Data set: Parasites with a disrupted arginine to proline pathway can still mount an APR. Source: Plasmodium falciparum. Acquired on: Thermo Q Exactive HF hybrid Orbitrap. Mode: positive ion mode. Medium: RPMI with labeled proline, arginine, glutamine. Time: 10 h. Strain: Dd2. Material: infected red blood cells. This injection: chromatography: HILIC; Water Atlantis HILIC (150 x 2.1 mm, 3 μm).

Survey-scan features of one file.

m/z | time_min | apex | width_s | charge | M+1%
100.076 | 4.21 | 3.0e6 | 2 | - | -
139.050 | 4.22 | 3.4e6 | 1 | - | -
100.075 | 4.22 | 3.3e6 | 5 | - | -
195.088 | 4.22 | 6.6e5 | 11 | - | -
163.133 | 4.22 | 3.9e5 | 16 | - | -
187.225 | 4.23 | 2.2e6 | 1 | - | -
158.027 | 4.23 | 1.2e6 | 3 | - | -
130.159 | 4.23 | 4.9e5 | 9 | - | -
121.040 | 4.24 | 2.1e6 | 5 | 1 | 8
250.987 | 4.25 | 1.5e6 | 25 | - | -
139.050 | 4.25 | 3.7e6 | 3 | 1 | 7
177.043 | 4.25 | 6.1e5 | 3 | - | -
196.169 | 4.26 | 3.1e6 | 4 | - | -
125.090 | 4.26 | 1.3e6 | 2 | - | -
618.154 | 4.28 | 1.2e6 | 6 | 1 | 41
654.131 | 4.28 | 8.9e5 | 5 | 1 | 34
671.158 | 4.28 | 5.3e5 | 6 | 1 | 39
118.065 | 4.28 | 6.0e5 | 7 | - | -
172.956 | 4.29 | 3.8e5 | 14 | - | -
195.123 | 4.30 | 8.8e5 | 2 | - | -
664.160 | 4.30 | 7.2e5 | 5 | 1 | 39
717.163 | 4.31 | 4.3e5 | 5 | 1 | 47
177.043 | 4.31 | 5.3e5 | 3 | - | -
141.000 | 4.33 | 5.5e5 | 4 | - | -
130.159 | 4.34 | 9.0e5 | 6 | - | -
118.065 | 4.34 | 6.8e5 | 2 | - | -
177.043 | 4.36 | 6.4e5 | 2 | - | -
179.040 | 4.36 | 6.3e5 | 44 | - | -
98.512 | 4.36 | 4.3e5 | 3 | - | -
141.000 | 4.36 | 5.8e5 | 1 | - | -
100.076 | 4.37 | 3.2e6 | 2 | - | -
110.020 | 4.38 | 3.9e5 | 1 | - | -
130.159 | 4.38 | 1.0e6 | 3 | - | -
118.065 | 4.38 | 7.7e5 | 2 | - | -
202.216 | 4.38 | 4.2e5 | 14 | - | -
125.091 | 4.39 | 1.1e6 | 1 | 1 | 5
216.085 | 4.39 | 1.0e6 | 19 | - | -
141.000 | 4.39 | 6.7e5 | 3 | - | -
650.181 | 4.40 | 1.8e6 | 4 | 1 | 39
703.184 | 4.40 | 9.4e5 | 4 | 1 | 45
